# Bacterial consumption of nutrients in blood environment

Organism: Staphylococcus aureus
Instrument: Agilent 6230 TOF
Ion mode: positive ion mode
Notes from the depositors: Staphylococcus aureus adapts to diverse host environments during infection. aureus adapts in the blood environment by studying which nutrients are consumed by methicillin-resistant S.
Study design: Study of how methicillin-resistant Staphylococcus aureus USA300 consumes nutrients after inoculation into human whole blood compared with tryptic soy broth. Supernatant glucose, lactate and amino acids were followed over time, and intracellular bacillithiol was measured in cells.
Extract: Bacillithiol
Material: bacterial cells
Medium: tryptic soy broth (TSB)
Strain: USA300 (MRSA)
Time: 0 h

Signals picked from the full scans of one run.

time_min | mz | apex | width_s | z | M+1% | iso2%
12.47 | 125.986 | 9.8e4 | 30 | - | - | -
12.47 | 313.990 | 8.3e4 | 27 | - | - | -
12.49 | 275.084 | 6.5e4 | 46 | - | - | -
12.49 | 163.518 | 4.3e4 | 25 | - | - | -
12.51 | 151.071 | 4.5e4 | 37 | - | - | -
12.52 | 265.181 | 5.3e4 | 11 | 1 | 19 | -
12.59 | 189.137 | 4.6e4 | 5 | - | - | -
12.69 | 83.044 | 4.3e4 | 4 | - | - | -
12.72 | 161.130 | 2.1e6 | 6 | 1 | 10 | -
12.72 | 144.103 | 1.3e5 | 6 | - | - | -
12.74 | 240.209 | 4.0e4 | 6 | - | - | -
12.76 | 269.105 | 4.9e4 | 32 | - | - | -
12.79 | 202.158 | 6.7e5 | 5 | 1 | 12 | 1
12.86 | 170.167 | 1.9e5 | 14 | - | - | -
12.87 | 208.183 | 8.1e4 | 6 | - | - | -
12.89 | 309.028 | 9.9e4 | 31 | - | - | -
12.89 | 252.983 | 6.3e4 | 32 | - | - | -
12.89 | 352.051 | 4.8e4 | 32 | 1 | 18 | 16
12.89 | 369.066 | 4.0e4 | 32 | - | - | -
12.91 | 103.122 | 1.9e5 | 11 | - | - | -
12.91 | 311.025 | 1.2e5 | 33 | 1 | 11 | -
12.91 | 292.013 | 7.0e4 | 32 | - | - | -
12.91 | 294.009 | 6.9e4 | 32 | - | - | -
12.91 | 250.986 | 6.5e4 | 31 | - | - | -
12.91 | 167.068 | 5.9e4 | 91 | - | - | -
12.91 | 227.098 | 5.6e4 | 15 | - | - | -
12.91 | 231.110 | 5.4e4 | 21 | - | - | -
12.91 | 144.150 | 5.1e4 | 10 | - | - | -
12.91 | 151.067 | 3.9e4 | 7 | - | - | -
12.92 | 228.100 | 4.2e4 | 28 | - | - | -
12.94 | 188.178 | 6.8e5 | 10 | 1 | 11 | -
12.97 | 357.220 | 3.5e4 | 22 | 2 | 45 | -
12.99 | 195.066 | 1.6e5 | 73 | - | - | -
12.99 | 221.116 | 5.8e4 | 194 | - | - | -
13.01 | 217.157 | 5.1e5 | 7 | 1 | 13 | -
13.01 | 197.075 | 4.8e4 | 34 | - | - | -
13.01 | 149.065 | 4.6e4 | 7 | - | - | -
13.04 | 149.020 | 1.7e5 | 123 | 1 | 6 | -
13.04 | 229.205 | 9.3e4 | 13 | - | - | -
13.04 | 300.204 | 6.1e4 | 12 | 2 | 35 | -
13.06 | 207.066 | 5.4e5 | 78 | - | - | -
13.06 | 179.070 | 4.3e5 | 77 | - | - | -
13.06 | 199.030 | 8.0e4 | 54 | - | - | -
13.06 | 239.110 | 4.4e4 | 35 | - | - | -
13.06 | 221.067 | 4.0e4 | 51 | - | - | -
13.07 | 117.134 | 1.3e6 | 7 | 1 | 8 | -
13.07 | 141.107 | 7.1e4 | 23 | - | - | -
13.07 | 158.166 | 6.9e4 | 10 | - | - | -
13.07 | 197.115 | 5.9e4 | 40 | - | - | -
13.07 | 241.110 | 5.4e4 | 115 | - | - | -
13.07 | 158.005 | 5.3e4 | 51 | - | - | -
13.12 | 224.179 | 5.7e4 | 14 | - | - | -
13.14 | 103.090 | 4.4e4 | 20 | - | - | -
13.19 | 146.166 | 1.2e7 | 10 | 1 | 9 | -
13.19 | 73.587 | 7.4e5 | 8 | - | - | -
13.19 | 72.081 | 4.5e5 | 13 | - | - | -
13.19 | 129.138 | 2.3e5 | 11 | - | - | -
13.19 | 102.605 | 9.9e4 | 9 | - | - | -
13.19 | 112.111 | 7.9e4 | 10 | - | - | -
13.19 | 65.073 | 7.8e4 | 9 | - | - | -
13.19 | 58.065 | 5.8e4 | 11 | - | - | -
13.19 | 51.058 | 5.7e4 | 8 | - | - | -
13.26 | 160.181 | 1.2e5 | 8 | 1 | 11 | -
13.27 | 156.150 | 4.2e4 | 8 | - | - | -
13.29 | 94.099 | 5.2e5 | 11 | - | - | -
13.29 | 85.586 | 1.5e5 | 12 | - | - | -
13.29 | 94.601 | 6.6e4 | 11 | - | - | -
13.29 | 113.107 | 4.1e4 | 12 | - | - | -
13.29 | 71.571 | 3.7e4 | 10 | - | - | -
13.31 | 187.194 | 5.6e6 | 7 | 1 | 12 | 1
13.31 | 170.167 | 7.1e5 | 14 | 1 | 12 | -
13.34 | 243.187 | 6.0e4 | 8 | 2 | 30 | -
13.36 | 241.205 | 6.7e4 | 10 | - | - | -
13.36 | 408.269 | 4.2e4 | 7 | 1 | 28 | -
13.37 | 133.133 | 4.7e5 | 21 | - | - | -
13.37 | 599.391 | 3.6e4 | 14 | 1 | 40 | -
13.39 | 300.205 | 7.7e4 | 13 | 2 | 37 | -
13.39 | 245.237 | 6.0e4 | 11 | - | - | -
13.41 | 115.116 | 4.2e4 | 14 | - | - | -
13.42 | 114.613 | 2.5e5 | 11 | - | - | -
13.42 | 228.221 | 1.9e5 | 11 | 1 | 15 | -
13.44 | 407.281 | 4.1e4 | 10 | - | - | -
13.47 | 203.225 | 4.4e5 | 10 | 1 | 13 | -
13.49 | 216.221 | 7.0e4 | 11 | 1 | 15 | -
13.52 | 202.194 | 1.6e5 | 13 | - | - | -
13.52 | 143.118 | 7.5e4 | 46 | - | - | -
13.52 | 425.292 | 3.9e4 | 14 | 1 | 33 | -
13.54 | 242.237 | 2.4e5 | 12 | 1 | 17 | -
13.54 | 121.621 | 4.8e4 | 14 | - | - | -
13.57 | 451.306 | 1.0e5 | 12 | 1 | 28 | -
13.57 | 244.253 | 7.0e4 | 11 | 1 | 18 | -
13.59 | 226.158 | 4.2e4 | 12 | 2 | 26 | -
13.59 | 239.115 | 4.1e4 | 26 | - | - | -
13.61 | 243.181 | 3.6e4 | 16 | - | - | -
13.64 | 259.264 | 1.1e5 | 14 | 1 | 16 | -
13.66 | 240.221 | 3.6e4 | 15 | - | - | -
13.71 | 143.130 | 8.2e4 | 4 | - | - | -
13.72 | 285.280 | 1.4e5 | 13 | 1 | 20 | -
13.72 | 477.322 | 3.8e4 | 15 | - | - | -
13.77 | 106.088 | 9.4e4 | 11 | - | - | -
13.87 | 283.266 | 3.8e4 | 18 | 1 | 22 | -
13.91 | 198.212 | 4.0e4 | 13 | 2 | 26 | -
14.29 | 269.112 | 5.0e4 | 16 | - | - | -
14.72 | 269.113 | 5.1e4 | 9 | - | - | -
15.49 | 127.044 | 3.6e4 | 47 | - | - | -
15.74 | 61.007 | 5.3e4 | 14 | - | - | -
15.80 | 127.033 | 5.2e4 | 39 | - | - | -
15.90 | 241.097 | 3.7e4 | 28 | - | - | -
16.17 | 106.086 | 9.3e4 | 18 | - | - | -
16.19 | 197.110 | 8.3e4 | 178 | - | - | -
16.44 | 127.043 | 4.1e4 | 9 | - | - | -
16.52 | 127.033 | 4.4e4 | 25 | - | - | -
16.62 | 269.109 | 6.9e4 | 261 | - | - | -
16.74 | 127.042 | 4.2e4 | 19 | - | - | -
16.99 | 195.063 | 5.4e4 | 372 | - | - | -
17.14 | 146.110 | 8.7e4 | 49 | - | - | -
17.17 | 195.098 | 4.1e4 | 31 | - | - | -
17.47 | 127.034 | 4.3e4 | 37 | - | - | -
17.80 | 127.034 | 4.5e4 | 16 | - | - | -
17.84 | 106.087 | 9.2e4 | 26 | - | - | -
17.92 | 146.110 | 8.7e4 | 18 | - | - | -
18.00 | 127.034 | 4.5e4 | 14 | - | - | -
18.07 | 195.097 | 4.5e4 | 340 | - | - | -
18.39 | 269.118 | 4.8e4 | 15 | - | - | -
18.42 | 106.086 | 9.0e4 | 6 | - | - | -
18.49 | 146.110 | 8.8e4 | 21 | - | - | -
18.49 | 127.034 | 4.4e4 | 23 | - | - | -
19.05 | 146.110 | 8.9e4 | 16 | - | - | -
19.07 | 127.034 | 4.4e4 | 13 | - | - | -
19.22 | 127.042 | 4.3e4 | 25 | - | - | -
19.33 | 106.086 | 9.1e4 | 43 | - | - | -
19.55 | 127.042 | 4.0e4 | 12 | - | - | -
19.75 | 262.062 | 3.8e4 | 186 | - | - | -
19.95 | 127.042 | 4.3e4 | 10 | - | - | -
20.23 | 127.034 | 4.4e4 | 28 | - | - | -
20.32 | 269.117 | 5.8e4 | 7 | - | - | -
20.57 | 106.087 | 9.1e4 | 25 | - | - | -
20.65 | 146.110 | 9.1e4 | 54 | - | - | -
21.28 | 127.034 | 4.5e4 | 47 | - | - | -
21.82 | 127.042 | 4.1e4 | 13 | - | - | -
21.87 | 295.158 | 4.6e4 | 15 | - | - | -
21.92 | 269.120 | 5.1e4 | 12 | - | - | -
21.92 | 127.034 | 4.2e4 | 12 | - | - | -
21.98 | 127.042 | 4.3e4 | 47 | - | - | -
22.07 | 127.033 | 4.4e4 | 20 | - | - | -
22.45 | 106.087 | 9.3e4 | 12 | - | - | -
22.48 | 146.110 | 9.1e4 | 19 | - | - | -
22.58 | 269.114 | 7.1e4 | 359 | - | - | -
22.70 | 127.033 | 4.5e4 | 24 | - | - | -
23.08 | 195.083 | 4.6e4 | 23 | - | - | -
23.10 | 106.087 | 9.2e4 | 48 | - | - | -
23.15 | 127.042 | 4.3e4 | 26 | - | - | -
23.21 | 195.098 | 4.2e4 | 20 | - | - | -
23.51 | 195.083 | 4.4e4 | 6 | - | - | -
23.71 | 195.063 | 4.9e4 | 12 | - | - | -
23.71 | 127.042 | 4.3e4 | 19 | - | - | -
23.73 | 195.098 | 4.3e4 | 12 | - | - | -
23.76 | 269.120 | 5.3e4 | 12 | - | - | -
23.80 | 195.082 | 4.4e4 | 5 | - | - | -
